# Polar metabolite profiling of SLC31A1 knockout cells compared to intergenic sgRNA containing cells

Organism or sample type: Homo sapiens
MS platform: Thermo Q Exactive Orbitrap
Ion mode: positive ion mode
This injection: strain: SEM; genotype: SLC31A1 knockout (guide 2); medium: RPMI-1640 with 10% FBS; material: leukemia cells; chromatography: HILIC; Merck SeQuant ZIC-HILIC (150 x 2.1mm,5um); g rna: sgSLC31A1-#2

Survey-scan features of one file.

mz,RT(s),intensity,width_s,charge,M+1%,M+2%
801.617,102,7.2e5,21,-,-,-
774.633,102,7.0e5,26,-,-,-
87.734,102,6.8e5,14,-,-,-
815.694,102,6.6e5,28,-,-,-
811.665,102,5.7e5,28,-,-,-
771.605,102,5.5e5,15,-,-,-
388.211,102,5.3e5,24,-,-,-
87.398,102,5.2e5,23,-,-,-
728.556,102,5.1e5,11,-,-,-
742.571,102,5.1e5,16,-,-,-
185.077,102,4.9e5,21,-,-,-
817.648,102,4.8e5,29,-,-,-
738.541,102,4.7e5,14,-,-,-
755.538,102,4.2e5,21,-,-,-
648.627,102,3.9e5,17,-,-,-
89.840,102,3.7e5,10,-,-,-
693.559,102,3.7e5,11,-,-,-
78.285,102,3.5e5,13,-,-,-
713.529,102,3.5e5,10,-,-,-
84.396,102,3.5e5,10,-,-,-
702.537,102,3.4e5,15,-,-,-
799.635,102,3.1e5,11,-,-,-
82.727,102,2.1e5,18,-,-,-
85.842,102,2.1e5,14,-,-,-
725.529,103,1.0e6,21,-,-,-
866.037,103,9.4e5,7,-,-,-
73.076,103,8.8e5,6,-,-,-
352.160,103,8.8e5,13,-,-,-
742.536,103,7.4e5,18,1,42,-
690.540,103,6.6e5,24,-,-,-
235.169,103,6.5e5,28,-,-,-
336.326,103,5.5e5,17,-,-,-
717.589,103,5.1e5,25,-,-,-
392.254,103,4.6e5,14,-,-,-
87.509,103,3.1e5,17,-,-,-
86.066,103,2.2e5,15,-,-,-
81.729,103,2.2e5,14,-,-,-
502.040,104,8.0e5,13,-,-,-
187.148,104,7.3e5,19,-,-,-
359.148,104,6.1e5,11,-,-,-
689.557,104,6.0e5,22,-,-,-
558.419,104,5.9e5,9,-,-,-
530.288,104,5.0e5,13,-,-,-
733.589,104,4.1e5,18,-,-,-
758.602,104,4.0e5,10,-,-,-
84.283,104,3.6e5,14,-,-,-
823.637,104,3.6e5,14,-,-,-
315.274,104,3.6e5,14,-,-,-
84.731,104,3.5e5,22,-,-,-
442.337,104,3.3e5,11,-,-,-
78.503,104,3.2e5,17,-,-,-
280.263,104,2.8e5,23,-,-,-
283.210,104,2.4e5,10,-,-,-
378.968,105,8.4e5,11,-,-,-
78.174,105,8.0e5,13,-,-,-
171.138,105,7.6e5,11,-,-,-
449.148,105,7.5e5,15,-,-,-
730.571,105,7.2e5,23,1,47,-
438.971,105,6.8e5,10,-,-,-
500.379,105,6.7e5,10,-,-,-
692.556,105,6.3e5,20,-,-,-
721.590,105,4.4e5,28,-,-,-
81.505,105,3.8e5,11,-,-,-
86.951,105,3.8e5,9,-,-,-
82.951,105,3.7e5,13,-,-,-
293.195,105,3.7e5,11,-,-,-
98.984,105,3.7e5,22,-,-,-
338.268,105,3.2e5,23,-,-,-
211.180,105,2.8e5,48,-,-,-
814.685,106,1.1e6,22,-,-,-
425.010,106,9.1e5,9,-,-,-
870.993,106,7.1e5,10,-,-,-
189.164,106,5.2e5,16,-,-,-
165.079,106,5.2e5,19,-,-,-
249.185,106,5.1e5,23,-,-,-
802.628,106,5.1e5,22,-,-,-
279.231,106,4.3e5,19,-,-,-
781.589,106,4.1e5,22,-,-,-
78.779,106,3.6e5,19,-,-,-
365.135,106,3.4e5,21,-,-,-
329.004,107,1.0e6,18,-,-,-
446.992,107,1.0e6,11,-,-,-
282.206,107,9.7e5,18,-,-,-
337.237,107,6.2e5,15,-,-,-
285.221,107,6.1e5,18,-,-,-
97.076,107,5.1e5,26,-,-,-
297.242,107,4.6e5,18,-,-,-
148.052,107,4.3e5,11,-,-,-
331.002,107,3.9e5,17,-,-,-
323.221,107,3.7e5,7,-,-,-
181.086,107,3.0e5,13,-,-,-
402.191,107,2.9e5,11,-,-,-
327.008,108,1.0e6,19,-,-,-
353.078,108,9.1e5,18,-,-,-
247.169,108,8.4e5,13,-,-,-
237.112,108,7.7e5,8,-,-,-
209.117,108,6.7e5,11,-,-,-
162.076,108,5.9e5,11,-,-,-
243.183,108,5.3e5,17,-,-,-
315.268,108,4.6e5,16,-,-,-
193.122,108,4.3e5,18,-,-,-
291.232,108,4.1e5,21,-,-,-
191.179,108,3.3e5,20,-,-,-
302.219,108,3.0e5,21,-,-,-
332.309,108,2.8e5,6,-,-,-
151.112,108,2.5e5,7,-,-,-
316.211,110,9.3e5,8,-,-,-
215.143,110,7.9e5,18,-,-,-
306.125,110,7.5e5,10,-,-,-
255.122,110,7.1e5,10,-,-,-
208.178,110,6.5e5,23,-,-,-
424.026,110,5.7e5,7,-,-,-
221.117,110,5.6e5,22,-,-,-
293.175,110,5.1e5,16,-,-,-
121.101,110,4.5e5,23,-,-,-
217.159,110,4.3e5,16,-,-,-
177.091,110,4.1e5,18,-,-,-
237.185,110,3.8e5,18,-,-,-
219.101,110,3.8e5,26,-,-,-
329.138,110,3.8e5,21,-,-,-
76.030,110,3.7e5,11,-,-,-
253.180,110,3.7e5,14,-,-,-
135.117,110,3.0e5,25,-,-,-
83.049,110,2.8e5,19,-,-,-
231.138,110,2.7e5,11,-,-,-
132.081,110,2.2e5,9,-,-,-
281.174,111,1.1e6,18,-,-,-
267.195,111,9.6e5,22,-,-,-
293.210,111,7.8e5,16,-,-,-
522.355,111,6.8e5,18,-,-,-
335.221,111,6.7e5,20,-,-,-
219.174,111,6.5e5,15,-,-,-
106.013,111,6.3e5,10,-,-,-
107.085,111,5.3e5,22,-,-,-
304.235,111,5.3e5,18,-,-,-
309.206,111,5.1e5,8,-,-,-
277.216,111,5.0e5,17,-,-,-
321.205,111,4.6e5,11,-,-,-
123.117,111,4.3e5,20,-,-,-
345.205,111,4.3e5,16,-,-,-
137.096,111,4.2e5,17,-,-,-
145.101,111,4.0e5,8,-,-,-
191.107,111,3.4e5,11,-,-,-
179.107,111,3.1e5,20,-,-,-
117.091,112,9.0e5,11,-,-,-
501.114,112,8.0e5,18,-,-,-
192.138,112,7.0e5,13,-,-,-
549.978,112,7.0e5,13,-,-,-
309.227,112,6.4e5,9,-,-,-
295.226,112,5.9e5,16,-,-,-
258.148,112,5.9e5,14,-,-,-
209.060,112,5.5e5,11,-,-,-
193.159,112,4.9e5,21,-,-,-
305.211,112,4.5e5,13,-,-,-
289.216,112,4.4e5,15,-,-,-
163.085,112,3.9e5,5,-,-,-
165.127,112,2.3e5,11,-,-,-
301.216,113,1.1e6,18,-,-,-
278.094,113,7.8e5,10,-,-,-
167.107,113,5.0e5,9,-,-,-
279.093,113,4.6e5,16,-,-,-
131.086,113,4.3e5,8,-,-,-
234.157,113,4.2e5,17,-,-,-
525.374,113,3.8e5,24,-,-,-
269.211,113,3.7e5,9,-,-,-
329.211,113,3.7e5,9,-,-,-
251.164,113,3.7e5,14,-,-,-
418.185,113,3.2e5,17,-,-,-
567.003,113,3.0e5,7,-,-,-
275.200,113,3.0e5,16,-,-,-
153.091,113,3.0e5,18,-,-,-
163.111,113,2.3e5,10,-,-,-
261.109,113,2.2e5,8,-,-,-
299.200,114,9.3e5,17,-,-,-
123.080,114,7.5e5,28,-,-,-
207.159,114,5.3e5,7,-,-,-
181.122,114,4.7e5,20,-,-,-
214.180,114,4.5e5,27,-,-,-
133.101,114,4.4e5,16,-,-,-
287.200,114,4.1e5,25,-,-,-
119.085,114,4.0e5,22,-,-,-
175.148,114,3.9e5,20,-,-,-
221.153,114,3.7e5,17,-,-,-
303.195,114,3.7e5,20,-,-,-
285.184,114,3.5e5,17,-,-,-
225.148,114,3.3e5,8,-,-,-
261.185,114,3.3e5,14,-,-,-
311.221,114,3.2e5,17,-,-,-
191.143,114,3.2e5,20,-,-,-
275.164,114,3.0e5,9,-,-,-
125.096,114,3.0e5,10,-,-,-
244.206,114,2.7e5,18,-,-,-
349.200,114,2.4e5,17,-,-,-
170.096,114,2.3e5,35,-,-,-
217.107,115,1.0e6,8,-,-,-
209.153,115,7.5e5,21,-,-,-
255.159,115,6.5e5,10,-,-,-
276.159,115,5.8e5,17,-,-,-
195.138,115,4.7e5,17,-,-,-
291.195,115,4.0e5,26,-,-,-
241.170,115,3.8e5,15,-,-,-
173.081,115,3.7e5,10,-,-,-
113.060,115,3.4e5,11,-,-,-
271.205,115,2.8e5,12,-,-,-
171.102,115,2.4e5,11,-,-,-
288.217,115,2.4e5,10,-,-,-
115.075,115,2.2e5,7,-,-,-
238.099,116,4.9e5,12,-,-,-
333.205,116,4.6e5,32,-,-,-
246.068,116,3.6e5,9,-,-,-
91.054,116,3.0e5,26,-,-,-
161.096,116,3.0e5,20,-,-,-
283.190,116,2.9e5,10,-,-,-
155.082,116,2.0e5,10,-,-,-
163.133,118,1.2e6,9,-,-,-
220.133,118,5.6e5,10,-,-,-
283.165,118,4.9e5,8,-,-,-
242.175,118,4.3e5,12,-,-,-
487.099,118,4.3e5,20,-,-,-
139.075,118,3.4e5,10,-,-,-
352.248,118,3.1e5,16,-,-,-
474.086,118,2.4e5,13,-,-,-
496.339,119,1.1e6,24,1,27,-
114.037,119,9.3e5,9,-,-,-
233.081,119,8.9e5,12,-,-,-
392.170,119,7.3e5,10,-,-,-
117.055,119,4.4e5,7,-,-,-
307.111,119,4.0e5,9,-,-,-
373.061,119,3.9e5,8,-,-,-
321.019,119,3.8e5,9,-,-,-
228.123,119,3.7e5,10,-,-,-
189.091,119,3.2e5,10,-,-,-
254.211,119,3.2e5,14,-,-,-
379.990,119,3.1e5,8,-,-,-
187.126,119,3.0e5,118,-,-,-
413.189,119,2.8e5,10,-,-,-
87.735,119,2.7e5,20,-,-,-
159.113,119,2.3e5,10,-,-,-
122.071,120,8.9e5,10,-,-,-
136.087,120,7.2e5,8,-,-,-
126.066,120,6.9e5,23,-,-,-
151.098,120,6.8e5,10,-,-,-
352.132,120,6.2e5,7,-,-,-
179.093,120,6.1e5,15,-,-,-
167.093,120,6.0e5,9,-,-,-
438.168,120,5.8e5,9,-,-,-
170.092,120,5.3e5,10,-,-,-
207.124,120,5.1e5,17,-,-,-
102.066,120,4.6e5,10,-,-,-
138.066,120,4.4e5,14,-,-,-
165.113,120,3.7e5,29,-,-,-
169.086,120,3.7e5,20,-,-,-
128.082,120,3.4e5,19,-,-,-
149.082,120,3.3e5,29,-,-,-
191.092,120,3.2e5,7,-,-,-
177.127,120,3.1e5,18,-,-,-
211.180,120,2.9e5,28,-,-,-
297.131,120,2.9e5,15,-,-,-
372.259,120,2.6e5,5,-,-,-
327.141,120,2.5e5,9,-,-,-
142.123,120,2.3e5,24,-,-,-
211.133,120,2.0e5,6,-,-,-
331.190,121,8.6e5,14,-,-,-
216.196,121,8.0e5,12,-,-,-
137.060,121,6.6e5,29,-,-,-
252.060,121,4.8e5,8,-,-,-
168.138,121,3.3e5,52,-,-,-
97.065,121,2.5e5,13,-,-,-
351.216,121,2.4e5,23,-,-,-
348.064,121,2.3e5,15,-,-,-
202.118,121,2.3e5,13,-,-,-
270.170,121,2.1e5,7,-,-,-
262.143,121,2.1e5,8,-,-,-
237.169,122,5.9e5,8,-,-,-
183.102,122,5.7e5,10,-,-,-
432.280,122,5.4e5,10,-,-,-
230.117,122,3.7e5,8,-,-,-
358.091,122,2.5e5,7,-,-,-
368.243,122,2.0e5,23,-,-,-
749.583,122,1.9e5,6,-,-,-
473.083,123,9.6e5,14,-,-,-
343.295,123,5.3e5,14,-,-,-
155.106,123,5.3e5,36,-,-,-
357.133,123,4.1e5,17,-,-,-
181.159,123,4.0e5,13,-,-,-
341.998,123,3.2e5,8,-,-,-
227.164,123,3.0e5,8,-,-,-
186.049,123,2.1e5,8,-,-,-
388.253,125,9.4e5,8,1,18,-
184.052,125,6.7e5,9,-,-,-
180.102,125,4.5e5,17,-,-,-
228.159,125,3.0e5,9,-,-,-
207.149,125,3.0e5,9,-,-,-
225.196,125,2.5e5,9,-,-,-
401.189,125,1.9e5,15,-,-,-
243.207,125,1.9e5,5,-,-,-
297.184,125,1.8e5,10,-,-,-
471.070,125,1.8e5,8,-,-,-
180.175,126,1.2e6,8,-,-,-
266.172,126,5.4e5,8,-,-,-
163.148,126,5.2e5,10,-,-,-
208.169,126,5.1e5,9,-,-,-
309.126,126,5.1e5,9,-,-,-
375.143,126,3.5e5,15,-,-,-
208.112,126,2.4e5,9,-,-,-
122.096,126,2.3e5,8,-,-,-
173.132,126,2.2e5,5,-,-,-
124.112,126,2.0e5,7,-,-,-
193.143,127,1.0e6,8,-,-,-
395.995,127,4.6e5,9,-,-,-
327.201,127,3.3e5,6,-,-,-
187.097,127,1.7e5,7,-,-,-
151.075,127,1.6e5,5,-,-,-
99.092,127,1.6e5,5,-,-,-
131.085,127,1.5e5,9,-,-,-
344.227,128,1.1e6,9,-,-,-
165.031,128,8.0e5,7,-,-,-
206.092,128,5.4e5,9,-,-,-
238.044,128,4.0e5,9,-,-,-
341.138,128,3.0e5,22,-,-,-
413.021,128,2.8e5,8,-,-,-
154.123,128,2.2e5,43,-,-,-
166.123,128,2.0e5,15,-,-,-
158.096,128,2.0e5,7,-,-,-
138.055,128,1.8e5,5,-,-,-
197.117,128,1.3e5,7,-,-,-
251.175,129,4.9e5,12,-,-,-
89.060,129,3.6e5,7,-,-,-
491.039,129,2.9e5,10,-,-,-
327.982,129,2.6e5,6,-,-,-
117.066,129,2.2e5,16,-,-,-
113.071,129,2.1e5,24,-,-,-
215.128,129,1.5e5,13,-,-,-
112.087,130,1.1e6,20,-,-,-
110.071,130,5.5e5,17,-,-,-
191.093,130,2.7e5,12,-,-,-
181.108,130,2.4e5,14,-,-,-
231.109,130,2.4e5,8,-,-,-
126.103,130,2.3e5,31,-,-,-
114.066,130,2.2e5,28,-,-,-
443.197,130,2.2e5,12,-,-,-
138.103,130,2.1e5,13,-,-,-
194.154,130,1.9e5,6,-,-,-
178.109,130,1.2e5,6,-,-,-
283.175,131,1.2e6,7,-,-,-
300.201,131,1.1e6,7,-,-,-
233.124,131,3.7e5,10,-,-,-
190.119,131,3.7e5,9,-,-,-
169.072,131,3.1e5,31,-,-,-
199.083,131,2.9e5,8,-,-,-
166.159,131,2.5e5,6,-,-,-
310.248,131,2.5e5,10,-,-,-
208.133,131,2.3e5,9,-,-,-
263.081,131,1.7e5,16,-,-,-
471.206,131,1.4e5,9,-,-,-
205.086,131,1.4e5,57,-,-,-
817.648,131,1.3e5,36,-,-,-
230.175,133,7.4e5,7,-,-,-
299.076,133,5.1e5,7,-,-,-
253.104,133,2.9e5,9,-,-,-
156.081,133,2.8e5,9,-,-,-
184.169,133,2.7e5,8,-,-,-
485.083,133,2.6e5,7,-,-,-
200.128,133,2.2e5,14,-,-,-
161.092,133,1.9e5,7,-,-,-
281.149,133,1.7e5,5,-,-,-
272.116,133,1.7e5,5,-,-,-
211.133,133,1.4e5,7,-,-,-
262.144,133,1.4e5,55,-,-,-
165.102,133,1.3e5,14,-,-,-
516.008,134,8.2e5,8,1,29,38
451.062,134,7.5e5,8,-,-,-
151.086,134,3.8e5,8,-,-,-
213.123,134,3.8e5,7,-,-,-
400.243,134,3.6e5,137,-,-,-
389.188,134,3.6e5,13,-,-,-
274.151,134,3.3e5,20,-,-,-
369.162,134,2.5e5,9,-,-,-
237.160,134,2.4e5,7,-,-,-
185.117,134,2.2e5,10,-,-,-
285.130,134,2.2e5,9,-,-,-
309.206,134,2.2e5,13,-,-,-
240.159,134,2.0e5,7,-,-,-
317.157,134,1.8e5,9,-,-,-
168.102,134,1.6e5,30,-,-,-
291.195,134,1.6e5,6,-,-,-
171.185,134,1.2e5,43,-,-,-
360.362,134,1.2e5,24,-,-,-
256.175,135,8.2e5,6,-,-,-
313.967,135,6.6e5,6,-,-,-
193.133,135,6.5e5,101,-,-,-
167.107,135,5.7e5,9,-,-,-
312.994,135,4.7e5,6,-,-,-
196.097,135,4.4e5,9,-,-,-
305.156,135,4.4e5,6,-,-,-
152.107,135,4.1e5,15,-,-,-
357.162,135,4.0e5,10,-,-,-
211.108,135,3.4e5,6,-,-,-
532.012,135,3.4e5,6,-,-,-
156.138,135,3.3e5,15,-,-,-
